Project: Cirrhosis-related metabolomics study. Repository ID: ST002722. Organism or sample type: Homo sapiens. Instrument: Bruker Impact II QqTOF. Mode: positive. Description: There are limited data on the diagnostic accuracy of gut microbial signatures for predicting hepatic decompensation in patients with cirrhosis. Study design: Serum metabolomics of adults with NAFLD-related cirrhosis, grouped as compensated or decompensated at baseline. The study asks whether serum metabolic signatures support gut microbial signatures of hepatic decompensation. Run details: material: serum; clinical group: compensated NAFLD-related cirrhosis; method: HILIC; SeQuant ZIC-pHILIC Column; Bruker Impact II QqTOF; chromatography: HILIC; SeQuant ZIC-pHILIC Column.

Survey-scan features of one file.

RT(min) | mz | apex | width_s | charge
7.73 | 500.353 | 4.7e2 | 21 | -
7.78 | 147.076 | 2.2e3 | 33 | -
7.78 | 689.565 | 8.3e2 | 37 | -
7.78 | 478.292 | 6.3e2 | 91 | -
7.78 | 889.560 | 6.2e2 | 31 | -
7.78 | 102.055 | 5.2e2 | 19 | -
7.78 | 830.974 | 5.2e2 | 12 | -
7.78 | 153.021 | 4.7e2 | 24 | -
7.83 | 129.065 | 2.2e3 | 31 | -
7.83 | 429.282 | 1.6e3 | 39 | -
7.83 | 116.071 | 8.7e2 | 42 | -
7.83 | 519.325 | 6.2e2 | 21 | -
7.87 | 413.143 | 1.1e3 | 9 | -
7.88 | 282.101 | 1.4e3 | 61 | -
7.88 | 906.578 | 1.1e3 | 26 | -
7.88 | 456.309 | 1.0e3 | 82 | -
7.88 | 433.236 | 5.9e2 | 18 | -
7.93 | 123.065 | 2.2e3 | 10 | -
8.03 | 621.314 | 2.0e3 | 17 | 1
8.03 | 855.334 | 1.7e3 | 17 | 1
8.03 | 623.332 | 1.4e3 | 23 | -
8.03 | 159.075 | 9.2e2 | 23 | -
8.03 | 830.476 | 5.4e2 | 23 | -
8.07 | 76.039 | 2.3e3 | 17 | -
8.12 | 613.418 | 2.3e3 | 17 | 1
8.12 | 176.138 | 2.1e3 | 11 | -
8.12 | 409.230 | 6.3e2 | 23 | -
8.17 | 182.101 | 2.4e3 | 11 | -
8.17 | 169.060 | 2.2e3 | 24 | -
8.17 | 140.068 | 1.5e3 | 11 | -
8.17 | 222.097 | 1.2e3 | 14 | -
8.17 | 319.197 | 7.9e2 | 11 | -
8.22 | 204.086 | 2.5e3 | 16 | -
8.26 | 155.043 | 1.4e3 | 10 | -
8.26 | 128.070 | 9.8e2 | 47 | -
8.26 | 313.274 | 8.4e2 | 29 | -
8.31 | 202.118 | 1.7e3 | 29 | -
8.31 | 241.081 | 9.6e2 | 12 | -
8.31 | 162.058 | 7.2e2 | 15 | -
8.34 | 84.081 | 2.1e3 | 12 | -
8.39 | 145.030 | 9.0e2 | 21 | -
8.46 | 186.111 | 1.7e3 | 35 | -
8.46 | 103.051 | 1.4e3 | 10 | -
8.50 | 510.361 | 7.9e2 | 9 | -
8.50 | 290.087 | 7.8e2 | 21 | -
8.51 | 418.243 | 4.8e2 | 31 | -
8.56 | 261.144 | 1.1e3 | 22 | -
8.57 | 303.191 | 1.9e3 | 11 | -
8.57 | 158.116 | 8.6e2 | 22 | -
8.57 | 311.202 | 6.5e2 | 37 | -
8.61 | 105.030 | 2.2e3 | 19 | -
8.61 | 201.112 | 6.7e2 | 16 | -
8.61 | 294.155 | 1.1e3 | 79 | -
8.61 | 125.071 | 4.9e2 | 28 | -
8.64 | 114.127 | 2.2e3 | 22 | -
8.64 | 148.095 | 1.5e3 | 13 | -
8.64 | 102.091 | 4.1e2 | 10 | -
8.69 | 153.075 | 2.6e3 | 10 | -
8.69 | 135.064 | 1.1e3 | 10 | -
8.74 | 282.100 | 1.0e3 | 55 | -
8.74 | 281.114 | 9.0e2 | 16 | -
8.78 | 228.195 | 7.5e2 | 39 | -
8.83 | 333.148 | 6.9e2 | 12 | -
8.88 | 602.343 | 1.6e3 | 12 | -
8.88 | 222.096 | 1.5e3 | 12 | -
8.88 | 244.092 | 7.9e2 | 15 | -
8.93 | 148.074 | 1.8e3 | 15 | -
8.93 | 146.117 | 1.6e3 | 21 | -
8.93 | 204.086 | 7.0e2 | 21 | -
8.93 | 179.003 | 5.5e2 | 12 | -
8.98 | 281.149 | 1.3e3 | 9 | -
8.98 | 338.135 | 1.1e3 | 15 | -
9.03 | 552.328 | 1.9e3 | 12 | -
9.03 | 574.313 | 1.1e3 | 15 | -
9.03 | 423.183 | 8.4e2 | 15 | -
9.03 | 280.138 | 7.6e2 | 30 | -
9.03 | 729.597 | 5.6e2 | 27 | -
9.13 | 221.091 | 1.5e3 | 24 | -
9.13 | 155.009 | 7.5e2 | 15 | -
9.13 | 548.286 | 5.3e2 | 15 | -
9.18 | 203.080 | 8.2e2 | 21 | -
9.23 | 106.049 | 1.9e3 | 12 | -
9.23 | 200.127 | 1.0e3 | 18 | -
9.23 | 806.569 | 7.2e2 | 39 | 1
9.23 | 706.584 | 6.6e2 | 36 | -
9.28 | 181.070 | 2.1e3 | 12 | -
9.28 | 540.332 | 1.8e3 | 12 | -
9.28 | 568.358 | 1.8e3 | 12 | -
9.28 | 731.605 | 1.2e3 | 27 | -
9.28 | 590.347 | 9.5e2 | 15 | -
9.33 | 133.060 | 2.4e3 | 18 | -
9.33 | 247.129 | 1.5e3 | 12 | -
9.33 | 689.557 | 1.2e3 | 33 | 1
9.33 | 811.667 | 5.8e2 | 27 | -
9.38 | 782.568 | 2.0e3 | 36 | 1
9.38 | 577.205 | 1.6e3 | 12 | -
9.38 | 676.548 | 1.2e3 | 33 | -
9.38 | 543.351 | 1.0e3 | 18 | -
9.38 | 810.599 | 9.2e2 | 45 | 1
9.38 | 483.363 | 8.1e2 | 66 | -
9.38 | 812.616 | 7.1e2 | 24 | -
9.38 | 734.572 | 5.6e2 | 21 | -
9.38 | 427.362 | 5.2e2 | 27 | -
9.43 | 701.559 | 1.9e3 | 58 | -
9.43 | 523.360 | 1.1e3 | 15 | -
9.43 | 785.650 | 7.0e2 | 27 | -
9.43 | 215.138 | 6.6e2 | 15 | -
9.43 | 228.194 | 6.3e2 | 21 | -
9.43 | 732.606 | 5.1e2 | 36 | -
9.48 | 400.341 | 1.8e3 | 18 | -
9.48 | 424.343 | 9.9e2 | 42 | -
9.58 | 109.029 | 2.4e3 | 12 | -
9.58 | 99.044 | 1.3e3 | 41 | -
9.58 | 91.039 | 1.0e3 | 31 | -
9.63 | 81.033 | 7.2e2 | 31 | -
9.72 | 227.089 | 2.2e3 | 7 | -
9.75 | 152.036 | 1.6e3 | 8 | -
9.75 | 86.060 | 8.9e2 | 39 | -
9.75 | 88.039 | 7.3e2 | 8 | -
9.80 | 174.075 | 2.5e3 | 10 | -
9.80 | 123.079 | 1.5e3 | 10 | -
9.80 | 74.024 | 1.5e3 | 10 | -
9.80 | 114.055 | 9.2e2 | 15 | -
9.80 | 452.277 | 5.0e2 | 21 | -
9.85 | 126.102 | 1.7e3 | 16 | -
9.85 | 149.026 | 1.4e3 | 10 | -
9.85 | 151.075 | 1.3e3 | 10 | -
9.85 | 69.034 | 1.1e3 | 13 | -
9.89 | 146.091 | 2.3e3 | 10 | -
9.89 | 213.111 | 1.5e3 | 16 | -
9.89 | 115.039 | 7.0e2 | 26 | -
9.94 | 116.070 | 2.5e3 | 23 | -
9.94 | 117.054 | 1.4e3 | 19 | -
9.94 | 184.045 | 9.1e2 | 13 | -
9.97 | 300.279 | 1.1e3 | 23 | -
9.97 | 169.145 | 3.4e2 | 15 | -
10.06 | 190.117 | 1.8e3 | 10 | -
10.06 | 131.117 | 1.8e3 | 13 | -
10.06 | 159.049 | 6.7e2 | 15 | -
10.10 | 104.071 | 1.2e3 | 13 | -
10.14 | 164.127 | 9.2e2 | 10 | -
10.18 | 120.101 | 9.0e2 | 10 | -
10.18 | 180.068 | 8.8e2 | 8 | -
10.18 | 191.091 | 7.6e2 | 7 | -
10.18 | 282.117 | 8.6e2 | 25 | -
10.18 | 128.070 | 8.5e2 | 41 | -
10.18 | 205.126 | 4.7e2 | 18 | -
10.18 | 169.082 | 4.5e2 | 9 | -
10.23 | 166.085 | 2.2e3 | 18 | -
10.23 | 127.038 | 1.4e3 | 21 | -
10.23 | 188.069 | 9.0e2 | 18 | -
10.23 | 119.089 | 5.8e2 | 25 | -
10.28 | 791.574 | 2.5e3 | 15 | -
10.28 | 554.057 | 2.5e3 | 18 | -
10.28 | 739.568 | 2.4e3 | 18 | -
10.28 | 552.060 | 2.4e3 | 21 | -
10.28 | 738.566 | 2.3e3 | 18 | -
10.28 | 338.052 | 2.2e3 | 21 | -
10.28 | 790.573 | 2.0e3 | 18 | -
10.28 | 741.567 | 1.9e3 | 18 | 1
10.28 | 767.069 | 1.8e3 | 15 | 1
10.28 | 101.023 | 1.7e3 | 12 | -
10.28 | 611.053 | 1.7e3 | 21 | -
10.28 | 766.072 | 1.5e3 | 18 | -
10.28 | 873.076 | 1.4e3 | 18 | -
10.28 | 654.072 | 1.4e3 | 15 | -
10.28 | 666.053 | 1.3e3 | 15 | -
10.28 | 909.411 | 1.3e3 | 18 | -
10.28 | 797.561 | 1.2e3 | 15 | 1
10.28 | 910.070 | 1.1e3 | 18 | -
10.28 | 579.559 | 1.1e3 | 15 | -
10.28 | 721.057 | 9.6e2 | 15 | -
10.28 | 730.070 | 9.2e2 | 12 | -
10.28 | 134.043 | 8.9e2 | 18 | -
10.28 | 794.065 | 8.4e2 | 18 | -
10.28 | 871.075 | 8.4e2 | 15 | -
10.28 | 602.068 | 8.2e2 | 12 | -
10.28 | 736.568 | 8.0e2 | 15 | -
10.28 | 792.076 | 6.9e2 | 15 | -
10.28 | 442.061 | 6.0e2 | 15 | -
10.33 | 113.107 | 2.4e3 | 15 | -
10.33 | 444.058 | 2.4e3 | 21 | -
10.33 | 740.571 | 2.3e3 | 15 | -
10.33 | 707.074 | 2.0e3 | 18 | -
10.33 | 311.202 | 2.0e3 | 15 | -
10.33 | 821.071 | 2.0e3 | 15 | -
10.33 | 737.570 | 1.9e3 | 18 | -
10.33 | 151.071 | 1.7e3 | 9 | -
10.33 | 822.064 | 1.5e3 | 18 | -
10.33 | 820.071 | 1.4e3 | 15 | -
10.33 | 175.118 | 1.4e3 | 15 | -
10.33 | 550.064 | 1.3e3 | 18 | -
10.33 | 71.037 | 1.3e3 | 15 | -
10.33 | 315.232 | 1.2e3 | 35 | -
10.33 | 340.048 | 1.2e3 | 15 | -
10.33 | 789.574 | 1.2e3 | 15 | -
10.33 | 908.740 | 1.0e3 | 18 | -
10.33 | 365.107 | 1.0e3 | 14 | -
10.33 | 495.062 | 9.8e2 | 15 | -
10.33 | 601.068 | 9.3e2 | 15 | -
10.33 | 911.412 | 9.0e2 | 12 | -
10.33 | 607.558 | 8.7e2 | 12 | -
10.33 | 182.080 | 8.6e2 | 31 | -
10.33 | 605.561 | 8.5e2 | 15 | -
10.33 | 606.559 | 8.0e2 | 15 | -
10.33 | 732.073 | 7.9e2 | 12 | -
10.33 | 608.560 | 7.4e2 | 15 | -
10.33 | 793.074 | 7.3e2 | 15 | -
10.33 | 472.556 | 6.8e2 | 15 | -
10.33 | 156.076 | 6.8e2 | 30 | -
10.33 | 577.565 | 5.9e2 | 12 | -
10.33 | 285.049 | 5.4e2 | 15 | -
10.39 | 360.149 | 2.1e3 | 18 | -
10.39 | 148.002 | 1.5e3 | 15 | -
10.39 | 445.056 | 1.4e3 | 15 | -
10.39 | 551.062 | 1.2e3 | 15 | -
10.39 | 503.052 | 1.1e3 | 18 | -
10.39 | 875.073 | 1.1e3 | 15 | 1
10.39 | 764.070 | 1.0e3 | 15 | -
10.39 | 908.078 | 1.0e3 | 15 | -
10.39 | 181.037 | 9.2e2 | 15 | -
10.39 | 580.558 | 9.2e2 | 15 | -
10.39 | 325.113 | 8.5e2 | 18 | -
10.44 | 114.055 | 1.3e3 | 24 | -
10.44 | 106.086 | 1.2e3 | 12 | -
10.49 | 70.065 | 1.8e3 | 21 | -
10.49 | 155.041 | 1.2e3 | 30 | -
10.49 | 910.409 | 4.7e2 | 21 | 3
10.59 | 295.114 | 1.6e3 | 15 | -
10.59 | 332.146 | 1.2e3 | 24 | -
10.59 | 144.064 | 7.8e2 | 21 | -
10.68 | 128.032 | 1.5e3 | 13 | -
10.68 | 205.081 | 1.0e3 | 17 | -
10.68 | 268.102 | 9.5e2 | 15 | -
10.73 | 117.113 | 2.6e3 | 18 | -
10.78 | 156.025 | 2.1e3 | 11 | -
10.78 | 175.118 | 5.4e2 | 22 | -
10.78 | 278.122 | 4.1e2 | 18 | -
10.83 | 428.278 | 4.7e2 | 12 | -
10.84 | 191.065 | 1.4e3 | 9 | -
10.84 | 178.007 | 7.2e2 | 8 | -
10.86 | 338.193 | 4.6e2 | 29 | -
10.88 | 435.248 | 4.7e2 | 9 | -
10.91 | 302.120 | 6.5e2 | 20 | -
10.92 | 176.066 | 1.6e3 | 8 | -
10.93 | 274.088 | 1.0e3 | 12 | -
10.96 | 141.038 | 7.4e2 | 18 | -
10.97 | 157.168 | 5.9e2 | 11 | -
11.01 | 838.314 | 7.4e2 | 11 | -
11.01 | 344.134 | 5.9e2 | 21 | -
11.01 | 309.129 | 1.5e3 | 21 | -
11.01 | 159.049 | 8.6e2 | 42 | -
11.01 | 105.111 | 6.1e2 | 8 | -
11.01 | 684.257 | 4.4e2 | 8 | -
11.03 | 367.152 | 7.8e2 | 6 | -
11.03 | 132.075 | 6.1e2 | 4 | -
11.03 | 219.053 | 6.0e2 | 9 | -
11.03 | 312.110 | 5.9e2 | 13 | -
11.06 | 328.139 | 1.9e3 | 38 | -
11.06 | 259.092 | 8.4e2 | 11 | -
11.07 | 157.016 | 1.6e3 | 29 | -
11.07 | 217.037 | 8.0e2 | 37 | -
11.07 | 235.047 | 5.4e2 | 6 | -
11.07 | 84.044 | 4.4e2 | 8 | -
11.11 | 158.995 | 1.2e3 | 33 | -
11.11 | 124.086 | 1.1e3 | 21 | -
11.12 | 262.038 | 1.7e3 | 6 | -
11.12 | 175.027 | 1.1e3 | 21 | -
11.14 | 249.108 | 6.4e2 | 5 | -
11.14 | 315.150 | 5.4e2 | 6 | -
11.14 | 119.089 | 4.8e2 | 11 | -
11.16 | 177.006 | 9.6e2 | 22 | -
11.16 | 944.360 | 1.1e3 | 11 | 1
11.16 | 473.189 | 1.0e3 | 8 | -
11.16 | 221.086 | 6.0e2 | 6 | -
11.16 | 200.023 | 5.8e2 | 6 | -
11.18 | 966.337 | 5.9e2 | 9 | -
11.18 | 961.380 | 4.3e2 | 6 | -
11.19 | 684.248 | 6.9e2 | 6 | -
11.20 | 141.038 | 5.5e2 | 6 | -
11.20 | 125.070 | 4.8e2 | 7 | -
11.21 | 472.684 | 1.8e3 | 7 | -
11.21 | 393.241 | 6.4e2 | 11 | -
11.23 | 116.985 | 7.3e2 | 16 | -
11.23 | 140.001 | 6.3e2 | 30 | -
11.24 | 689.209 | 6.0e2 | 6 | -
11.27 | 203.075 | 4.7e2 | 7 | -
11.27 | 119.089 | 4.4e2 | 14 | -
11.30 | 219.051 | 4.8e2 | 9 | -
11.30 | 128.070 | 5.2e2 | 11 | -
11.31 | 311.202 | 4.9e2 | 6 | -
11.35 | 220.080 | 1.0e3 | 24 | -
11.35 | 163.060 | 5.8e2 | 6 | -
11.37 | 81.031 | 5.9e2 | 10 | -
11.37 | 428.278 | 5.3e2 | 17 | -
11.41 | 295.154 | 5.1e2 | 6 | -
11.46 | 280.140 | 9.9e2 | 8 | -
11.46 | 212.095 | 4.1e2 | 9 | -
11.56 | 311.202 | 5.9e2 | 12 | -
11.57 | 295.151 | 6.6e2 | 9 | -
11.61 | 198.097 | 7.2e2 | 24 | -
11.65 | 393.241 | 6.4e2 | 3 | -
11.66 | 200.039 | 5.5e2 | 7 | -
11.68 | 159.049 | 6.0e2 | 23 | -
11.70 | 177.006 | 6.2e2 | 7 | -
11.71 | 263.088 | 4.6e2 | 7 | -
11.73 | 212.095 | 5.5e2 | 12 | -
11.78 | 119.089 | 4.8e2 | 7 | -
11.78 | 180.086 | 4.1e2 | 8 | -
11.82 | 228.195 | 5.3e2 | 5 | -
11.87 | 177.006 | 5.8e2 | 6 | -
11.88 | 86.097 | 8.9e2 | 30 | -
11.94 | 198.095 | 5.6e2 | 9 | -
11.95 | 435.253 | 5.9e2 | 10 | -
11.97 | 111.074 | 5.4e2 | 23 | -
12.00 | 263.013 | 1.0e3 | 13 | -
12.00 | 311.198 | 4.8e2 | 7 | -
12.01 | 212.094 | 5.2e2 | 10 | -
12.03 | 102.127 | 5.2e2 | 26 | -
12.04 | 393.239 | 5.4e2 | 20 | -
12.05 | 243.026 | 5.4e2 | 7 | -
12.06 | 242.034 | 7.7e2 | 17 | -
12.06 | 158.081 | 4.5e2 | 5 | -
12.12 | 333.130 | 5.9e2 | 8 | -
12.12 | 179.060 | 5.0e2 | 4 | -
12.17 | 311.146 | 1.3e3 | 15 | -
12.20 | 119.089 | 5.6e2 | 6 | -
12.23 | 158.995 | 5.4e2 | 24 | -
12.23 | 129.065 | 4.6e2 | 6 | -
12.26 | 112.059 | 5.4e2 | 7 | -
12.35 | 428.278 | 5.0e2 | 7 | -
12.37 | 393.240 | 6.4e2 | 6 | -
12.37 | 264.217 | 4.2e2 | 3 | -
12.42 | 200.040 | 9.0e2 | 38 | -
12.50 | 175.027 | 7.6e2 | 41 | -
12.50 | 81.031 | 6.1e2 | 20 | -
12.50 | 159.049 | 6.0e2 | 7 | -
12.51 | 83.022 | 1.0e3 | 21 | -
12.52 | 325.162 | 6.3e2 | 25 | -
12.53 | 119.089 | 4.5e2 | 12 | -
12.57 | 125.070 | 1.3e3 | 17 | -
12.57 | 158.995 | 5.0e2 | 7 | -
12.57 | 86.096 | 4.5e2 | 11 | -
12.59 | 333.128 | 8.7e2 | 24 | -
12.61 | 435.250 | 4.7e2 | 12 | -
12.62 | 428.277 | 5.1e2 | 9 | -
12.63 | 124.087 | 6.1e2 | 13 | -
12.69 | 108.056 | 1.9e3 | 42 | -
12.72 | 102.128 | 6.6e2 | 13 | -
12.72 | 294.152 | 4.7e2 | 10 | -
12.75 | 230.995 | 1.2e3 | 9 | -
12.75 | 314.223 | 9.9e2 | 12 | -
12.75 | 312.204 | 7.3e2 | 11 | -
12.75 | 942.940 | 5.8e2 | 10 | -
12.75 | 134.025 | 5.1e2 | 6 | -
12.75 | 712.956 | 4.6e2 | 9 | -
12.80 | 593.003 | 1.8e3 | 8 | 1
12.80 | 248.021 | 1.7e3 | 9 | -
12.80 | 478.009 | 1.7e3 | 9 | -
12.80 | 135.023 | 1.2e3 | 10 | -
12.80 | 313.216 | 7.9e2 | 7 | -
12.80 | 329.211 | 5.6e2 | 12 | -
12.80 | 311.199 | 1.8e3 | 13 | -
12.80 | 707.996 | 1.4e3 | 9 | -
12.80 | 937.986 | 1.2e3 | 3 | -
12.84 | 137.983 | 1.6e3 | 15 | -
12.84 | 295.170 | 1.0e3 | 9 | -
12.84 | 316.234 | 8.9e2 | 13 | -
12.85 | 116.001 | 1.2e3 | 11 | -
12.85 | 309.164 | 6.5e2 | 5 | -
12.86 | 393.241 | 4.6e2 | 6 | -
12.87 | 130.049 | 7.5e2 | 44 | -
12.87 | 228.196 | 6.7e2 | 7 | -
12.91 | 212.094 | 1.0e3 | 19 | -
12.91 | 159.049 | 4.2e2 | 8 | -
12.93 | 294.155 | 6.8e2 | 6 | -
12.93 | 328.139 | 5.7e2 | 6 | -
12.94 | 496.341 | 9.1e2 | 7 | -
12.94 | 130.108 | 5.8e2 | 6 | -
12.96 | 129.065 | 5.5e2 | 5 | -
12.96 | 86.096 | 5.5e2 | 15 | -
12.97 | 124.086 | 5.8e2 | 14 | -
12.99 | 247.210 | 4.9e2 | 11 | -
13.01 | 111.075 | 6.8e2 | 14 | -
13.03 | 309.166 | 6.0e2 | 6 | -
13.11 | 102.128 | 4.5e2 | 14 | -
13.12 | 175.026 | 5.9e2 | 12 | -
13.17 | 119.089 | 5.2e2 | 4 | -
13.18 | 311.146 | 8.3e2 | 24 | -
13.18 | 325.161 | 7.5e2 | 14 | -
13.20 | 102.128 | 5.8e2 | 19 | -
13.26 | 81.031 | 4.2e2 | 8 | -
13.28 | 272.017 | 5.2e2 | 7 | -
13.28 | 158.996 | 4.8e2 | 6 | -
13.28 | 175.027 | 4.0e2 | 5 | -
13.33 | 157.016 | 8.8e2 | 28 | -
13.35 | 111.075 | 5.6e2 | 11 | -
13.37 | 119.090 | 4.3e2 | 7 | -
13.38 | 272.019 | 6.5e2 | 8 | -
13.40 | 246.206 | 2.4e3 | 314 | -
